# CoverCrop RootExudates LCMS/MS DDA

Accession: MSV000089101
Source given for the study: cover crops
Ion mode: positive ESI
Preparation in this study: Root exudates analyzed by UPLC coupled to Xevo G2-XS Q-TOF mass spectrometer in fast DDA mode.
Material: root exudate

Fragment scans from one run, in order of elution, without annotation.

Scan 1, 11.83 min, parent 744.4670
m/z: 147.100 | intensity: 26; m/z: 191.110 | intensity: 29; m/z: 237.011 | intensity: 22; m/z: 311.294 | intensity: 28; m/z: 311.303 | intensity: 27; m/z: 389.333 | intensity: 26; m/z: 463.276 | intensity: 23; m/z: 490.920 | intensity: 26; m/z: 509.786 | intensity: 100; m/z: 529.622 | intensity: 26; m/z: 650.384 | intensity: 26; m/z: 668.124 | intensity: 26; m/z: 684.785 | intensity: 31; m/z: 715.965 | intensity: 33

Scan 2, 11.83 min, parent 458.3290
m/z: 129.054 | intensity: 43; m/z: 135.128 | intensity: 43; m/z: 159.093 | intensity: 51; m/z: 183.147 | intensity: 55; m/z: 199.228 | intensity: 43; m/z: 205.060 | intensity: 100; m/z: 250.179 | intensity: 53; m/z: 257.992 | intensity: 51; m/z: 286.229 | intensity: 57; m/z: 343.256 | intensity: 55; m/z: 376.228 | intensity: 60; m/z: 414.281 | intensity: 77; m/z: 417.189 | intensity: 68; m/z: 417.260 | intensity: 94

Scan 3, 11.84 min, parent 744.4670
m/z: 129.102 | intensity: 9; m/z: 265.252 | intensity: 7; m/z: 347.239 | intensity: 7; m/z: 458.287 | intensity: 8; m/z: 486.256 | intensity: 6; m/z: 514.948 | intensity: 6; m/z: 554.368 | intensity: 9; m/z: 604.559 | intensity: 7; m/z: 641.209 | intensity: 8; m/z: 662.939 | intensity: 8; m/z: 695.401 | intensity: 6; m/z: 715.489 | intensity: 9; m/z: 724.749 | intensity: 7; m/z: 744.472 | intensity: 100

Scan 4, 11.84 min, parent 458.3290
m/z: 81.071 | intensity: 77; m/z: 123.079 | intensity: 70; m/z: 135.117 | intensity: 87; m/z: 173.136 | intensity: 80; m/z: 187.150 | intensity: 73; m/z: 198.869 | intensity: 83; m/z: 243.019 | intensity: 87; m/z: 243.169 | intensity: 87; m/z: 284.175 | intensity: 97; m/z: 353.273 | intensity: 100; m/z: 365.174 | intensity: 67; m/z: 399.217 | intensity: 70; m/z: 418.354 | intensity: 83; m/z: 422.112 | intensity: 80

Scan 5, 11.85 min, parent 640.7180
m/z: 159.004 | intensity: 12; m/z: 223.151 | intensity: 30; m/z: 255.190 | intensity: 13; m/z: 283.288 | intensity: 26; m/z: 284.271 | intensity: 12; m/z: 355.001 | intensity: 24; m/z: 366.119 | intensity: 15; m/z: 438.072 | intensity: 28; m/z: 441.247 | intensity: 14; m/z: 508.322 | intensity: 17; m/z: 519.292 | intensity: 39; m/z: 621.718 | intensity: 37; m/z: 629.265 | intensity: 13; m/z: 640.718 | intensity: 100

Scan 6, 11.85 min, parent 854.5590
m/z: 281.849 | intensity: 7; m/z: 322.238 | intensity: 9; m/z: 370.171 | intensity: 7; m/z: 437.260 | intensity: 8; m/z: 474.075 | intensity: 12; m/z: 525.819 | intensity: 7; m/z: 550.845 | intensity: 8; m/z: 652.902 | intensity: 9; m/z: 749.003 | intensity: 9; m/z: 768.973 | intensity: 11; m/z: 780.498 | intensity: 9; m/z: 788.479 | intensity: 13; m/z: 793.513 | intensity: 12; m/z: 854.558 | intensity: 100

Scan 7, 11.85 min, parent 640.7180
m/z: 133.091 | intensity: 50; m/z: 264.065 | intensity: 54; m/z: 270.210 | intensity: 57; m/z: 283.261 | intensity: 64; m/z: 311.292 | intensity: 100; m/z: 312.302 | intensity: 59; m/z: 456.755 | intensity: 52; m/z: 471.322 | intensity: 63; m/z: 518.503 | intensity: 50; m/z: 547.325 | intensity: 48; m/z: 586.255 | intensity: 70; m/z: 612.371 | intensity: 68; m/z: 624.399 | intensity: 47; m/z: 640.710 | intensity: 88

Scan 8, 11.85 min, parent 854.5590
m/z: 99.992 | intensity: 9; m/z: 249.142 | intensity: 5; m/z: 393.172 | intensity: 7; m/z: 417.163 | intensity: 8; m/z: 505.298 | intensity: 11; m/z: 515.084 | intensity: 5; m/z: 516.925 | intensity: 5; m/z: 518.281 | intensity: 5; m/z: 671.833 | intensity: 6; m/z: 709.442 | intensity: 7; m/z: 728.712 | intensity: 5; m/z: 778.705 | intensity: 5; m/z: 783.391 | intensity: 5; m/z: 854.572 | intensity: 100

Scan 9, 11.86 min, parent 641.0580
m/z: 73.063 | intensity: 53; m/z: 131.051 | intensity: 77; m/z: 227.944 | intensity: 72; m/z: 229.129 | intensity: 79; m/z: 240.833 | intensity: 70; m/z: 283.283 | intensity: 65; m/z: 284.268 | intensity: 100; m/z: 311.314 | intensity: 60; m/z: 327.003 | intensity: 53; m/z: 354.962 | intensity: 77; m/z: 367.295 | intensity: 60; m/z: 375.172 | intensity: 51; m/z: 458.174 | intensity: 86; m/z: 615.316 | intensity: 56

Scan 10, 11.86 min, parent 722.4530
m/z: 117.037 | intensity: 8; m/z: 147.106 | intensity: 14; m/z: 288.170 | intensity: 7; m/z: 385.250 | intensity: 8; m/z: 425.147 | intensity: 9; m/z: 450.674 | intensity: 7; m/z: 506.160 | intensity: 11; m/z: 518.492 | intensity: 8; m/z: 552.498 | intensity: 7; m/z: 593.223 | intensity: 8; m/z: 609.501 | intensity: 7; m/z: 675.384 | intensity: 9; m/z: 700.458 | intensity: 8; m/z: 722.445 | intensity: 100

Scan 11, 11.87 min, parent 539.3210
m/z: 103.040 | intensity: 37; m/z: 133.088 | intensity: 100; m/z: 133.984 | intensity: 54; m/z: 175.141 | intensity: 51; m/z: 177.121 | intensity: 49; m/z: 304.879 | intensity: 43; m/z: 311.078 | intensity: 40; m/z: 327.203 | intensity: 40; m/z: 329.953 | intensity: 41; m/z: 358.985 | intensity: 46; m/z: 379.309 | intensity: 65; m/z: 479.298 | intensity: 44; m/z: 499.298 | intensity: 73; m/z: 539.318 | intensity: 52

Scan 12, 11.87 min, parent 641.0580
m/z: 161.117 | intensity: 23; m/z: 196.877 | intensity: 22; m/z: 248.152 | intensity: 24; m/z: 283.264 | intensity: 100; m/z: 284.266 | intensity: 96; m/z: 329.169 | intensity: 22; m/z: 415.241 | intensity: 24; m/z: 415.268 | intensity: 22; m/z: 438.032 | intensity: 27; m/z: 442.106 | intensity: 51; m/z: 486.433 | intensity: 23; m/z: 501.226 | intensity: 21; m/z: 537.701 | intensity: 29; m/z: 543.681 | intensity: 63

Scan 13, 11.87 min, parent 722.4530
m/z: 177.114 | intensity: 64; m/z: 237.070 | intensity: 56; m/z: 251.097 | intensity: 54; m/z: 326.989 | intensity: 77; m/z: 355.266 | intensity: 51; m/z: 440.361 | intensity: 85; m/z: 444.027 | intensity: 51; m/z: 453.271 | intensity: 69; m/z: 509.461 | intensity: 72; m/z: 523.506 | intensity: 56; m/z: 577.661 | intensity: 59; m/z: 608.311 | intensity: 77; m/z: 677.137 | intensity: 67; m/z: 693.440 | intensity: 100

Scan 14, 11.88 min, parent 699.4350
m/z: 113.057 | intensity: 44; m/z: 176.140 | intensity: 100; m/z: 231.092 | intensity: 92; m/z: 250.186 | intensity: 54; m/z: 263.147 | intensity: 50; m/z: 269.079 | intensity: 52; m/z: 339.995 | intensity: 54; m/z: 432.904 | intensity: 50; m/z: 521.637 | intensity: 84; m/z: 590.628 | intensity: 64; m/z: 641.406 | intensity: 64; m/z: 670.433 | intensity: 86; m/z: 681.372 | intensity: 44; m/z: 688.425 | intensity: 50

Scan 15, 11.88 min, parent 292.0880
m/z: 91.055 | intensity: 12; m/z: 95.046 | intensity: 9; m/z: 130.068 | intensity: 15; m/z: 149.133 | intensity: 11; m/z: 201.039 | intensity: 11; m/z: 207.113 | intensity: 15; m/z: 235.133 | intensity: 10; m/z: 249.148 | intensity: 9; m/z: 250.966 | intensity: 100; m/z: 250.984 | intensity: 25; m/z: 250.999 | intensity: 19; m/z: 251.971 | intensity: 23; m/z: 277.089 | intensity: 53; m/z: 278.101 | intensity: 10

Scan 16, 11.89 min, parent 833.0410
m/z: 343.017 | intensity: 6; m/z: 355.074 | intensity: 13; m/z: 417.039 | intensity: 5; m/z: 419.126 | intensity: 5; m/z: 429.100 | intensity: 5; m/z: 563.402 | intensity: 5; m/z: 611.012 | intensity: 7; m/z: 749.125 | intensity: 5; m/z: 750.981 | intensity: 4; m/z: 751.773 | intensity: 7; m/z: 761.947 | intensity: 6; m/z: 803.492 | intensity: 7; m/z: 818.088 | intensity: 4; m/z: 833.043 | intensity: 100

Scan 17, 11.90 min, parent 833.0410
m/z: 204.133 | intensity: 41; m/z: 211.112 | intensity: 35; m/z: 266.161 | intensity: 40; m/z: 281.053 | intensity: 89; m/z: 353.183 | intensity: 36; m/z: 355.074 | intensity: 100; m/z: 356.068 | intensity: 63; m/z: 620.406 | intensity: 46; m/z: 621.445 | intensity: 35; m/z: 665.422 | intensity: 41; m/z: 720.326 | intensity: 52; m/z: 770.490 | intensity: 59; m/z: 780.532 | intensity: 43; m/z: 810.584 | intensity: 44

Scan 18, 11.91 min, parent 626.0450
m/z: 86.060 | intensity: 41; m/z: 174.031 | intensity: 41; m/z: 177.114 | intensity: 51; m/z: 198.862 | intensity: 41; m/z: 274.163 | intensity: 57; m/z: 299.153 | intensity: 55; m/z: 326.828 | intensity: 41; m/z: 337.235 | intensity: 45; m/z: 408.969 | intensity: 49; m/z: 523.410 | intensity: 57; m/z: 559.122 | intensity: 100; m/z: 575.372 | intensity: 47; m/z: 609.278 | intensity: 57; m/z: 611.024 | intensity: 45

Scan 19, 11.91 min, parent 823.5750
m/z: 115.120 | intensity: 6; m/z: 123.935 | intensity: 2; m/z: 133.083 | intensity: 2; m/z: 221.183 | intensity: 2; m/z: 334.774 | intensity: 3; m/z: 440.834 | intensity: 3; m/z: 448.314 | intensity: 3; m/z: 518.943 | intensity: 3; m/z: 538.813 | intensity: 2; m/z: 564.983 | intensity: 3; m/z: 572.943 | intensity: 2; m/z: 619.090 | intensity: 2; m/z: 747.418 | intensity: 2; m/z: 823.582 | intensity: 100

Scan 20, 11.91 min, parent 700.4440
m/z: 160.116 | intensity: 100; m/z: 313.107 | intensity: 73; m/z: 342.181 | intensity: 70; m/z: 391.347 | intensity: 61; m/z: 425.261 | intensity: 94; m/z: 479.426 | intensity: 67; m/z: 483.181 | intensity: 73; m/z: 569.025 | intensity: 67; m/z: 601.387 | intensity: 82; m/z: 665.291 | intensity: 67; m/z: 674.437 | intensity: 82; m/z: 682.910 | intensity: 64; m/z: 691.060 | intensity: 76; m/z: 698.747 | intensity: 64

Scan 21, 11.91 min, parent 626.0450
m/z: 221.133 | intensity: 45; m/z: 343.177 | intensity: 40; m/z: 393.008 | intensity: 38; m/z: 431.151 | intensity: 62; m/z: 435.896 | intensity: 36; m/z: 451.044 | intensity: 41; m/z: 468.989 | intensity: 49; m/z: 475.696 | intensity: 100; m/z: 526.309 | intensity: 47; m/z: 544.955 | intensity: 75; m/z: 556.004 | intensity: 47; m/z: 606.723 | intensity: 57; m/z: 608.421 | intensity: 36; m/z: 609.388 | intensity: 58

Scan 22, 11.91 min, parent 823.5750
m/z: 89.066 | intensity: 4; m/z: 367.204 | intensity: 5; m/z: 514.851 | intensity: 3; m/z: 555.365 | intensity: 3; m/z: 602.963 | intensity: 6; m/z: 658.650 | intensity: 3; m/z: 698.819 | intensity: 6; m/z: 700.971 | intensity: 3; m/z: 702.097 | intensity: 3; m/z: 721.103 | intensity: 4; m/z: 779.322 | intensity: 5; m/z: 792.249 | intensity: 5; m/z: 818.417 | intensity: 11; m/z: 823.574 | intensity: 100

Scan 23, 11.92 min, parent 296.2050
m/z: 72.047 | intensity: 34; m/z: 79.057 | intensity: 42; m/z: 79.064 | intensity: 32; m/z: 104.057 | intensity: 28; m/z: 109.101 | intensity: 49; m/z: 196.118 | intensity: 56; m/z: 201.058 | intensity: 33; m/z: 227.026 | intensity: 27; m/z: 248.987 | intensity: 30; m/z: 252.111 | intensity: 27; m/z: 255.298 | intensity: 32; m/z: 256.280 | intensity: 34; m/z: 265.023 | intensity: 100; m/z: 296.207 | intensity: 97

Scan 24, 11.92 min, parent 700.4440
m/z: 107.974 | intensity: 11; m/z: 235.182 | intensity: 12; m/z: 241.227 | intensity: 18; m/z: 273.074 | intensity: 15; m/z: 288.052 | intensity: 11; m/z: 387.970 | intensity: 15; m/z: 448.377 | intensity: 15; m/z: 548.002 | intensity: 16; m/z: 570.344 | intensity: 15; m/z: 619.957 | intensity: 13; m/z: 633.256 | intensity: 16; m/z: 639.526 | intensity: 16; m/z: 671.486 | intensity: 14; m/z: 700.437 | intensity: 100

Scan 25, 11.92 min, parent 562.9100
m/z: 131.072 | intensity: 39; m/z: 133.085 | intensity: 80; m/z: 250.172 | intensity: 61; m/z: 276.805 | intensity: 53; m/z: 330.068 | intensity: 53; m/z: 365.207 | intensity: 76; m/z: 374.140 | intensity: 45; m/z: 388.249 | intensity: 43; m/z: 405.280 | intensity: 94; m/z: 447.785 | intensity: 71; m/z: 482.226 | intensity: 41; m/z: 523.219 | intensity: 100; m/z: 527.296 | intensity: 88; m/z: 529.800 | intensity: 41

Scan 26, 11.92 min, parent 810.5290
m/z: 89.055 | intensity: 3; m/z: 283.858 | intensity: 4; m/z: 371.179 | intensity: 3; m/z: 415.295 | intensity: 4; m/z: 438.022 | intensity: 4; m/z: 448.775 | intensity: 3; m/z: 516.305 | intensity: 3; m/z: 571.420 | intensity: 4; m/z: 611.233 | intensity: 3; m/z: 681.531 | intensity: 4; m/z: 740.469 | intensity: 3; m/z: 802.308 | intensity: 5; m/z: 810.536 | intensity: 100

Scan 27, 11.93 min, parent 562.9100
m/z: 100.117 | intensity: 82; m/z: 149.137 | intensity: 71; m/z: 159.140 | intensity: 100; m/z: 307.159 | intensity: 71; m/z: 336.331 | intensity: 79; m/z: 347.208 | intensity: 76; m/z: 365.201 | intensity: 74; m/z: 398.225 | intensity: 65; m/z: 439.762 | intensity: 65; m/z: 439.823 | intensity: 85; m/z: 481.794 | intensity: 68; m/z: 489.221 | intensity: 97; m/z: 502.429 | intensity: 82; m/z: 513.795 | intensity: 71

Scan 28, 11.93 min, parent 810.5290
m/z: 309.278 | intensity: 4; m/z: 333.263 | intensity: 5; m/z: 355.237 | intensity: 4; m/z: 366.274 | intensity: 6; m/z: 425.248 | intensity: 5; m/z: 467.308 | intensity: 7; m/z: 511.977 | intensity: 4; m/z: 558.583 | intensity: 4; m/z: 587.939 | intensity: 7; m/z: 634.928 | intensity: 5; m/z: 714.760 | intensity: 4; m/z: 745.473 | intensity: 4; m/z: 800.203 | intensity: 5; m/z: 810.537 | intensity: 100

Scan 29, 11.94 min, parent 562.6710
m/z: 89.057 | intensity: 35; m/z: 107.965 | intensity: 46; m/z: 124.127 | intensity: 75; m/z: 197.035 | intensity: 44; m/z: 241.231 | intensity: 42; m/z: 259.168 | intensity: 37; m/z: 285.225 | intensity: 37; m/z: 316.214 | intensity: 100; m/z: 317.090 | intensity: 44; m/z: 317.795 | intensity: 54; m/z: 337.321 | intensity: 54; m/z: 466.214 | intensity: 63; m/z: 517.177 | intensity: 44; m/z: 518.835 | intensity: 49

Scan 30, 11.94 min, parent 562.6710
m/z: 101.102 | intensity: 44; m/z: 107.965 | intensity: 12; m/z: 180.995 | intensity: 12; m/z: 219.108 | intensity: 27; m/z: 219.159 | intensity: 11; m/z: 233.227 | intensity: 11; m/z: 277.139 | intensity: 11; m/z: 439.832 | intensity: 11; m/z: 475.251 | intensity: 11; m/z: 477.129 | intensity: 13; m/z: 497.268 | intensity: 11; m/z: 500.024 | intensity: 13; m/z: 517.321 | intensity: 16; m/z: 562.678 | intensity: 100
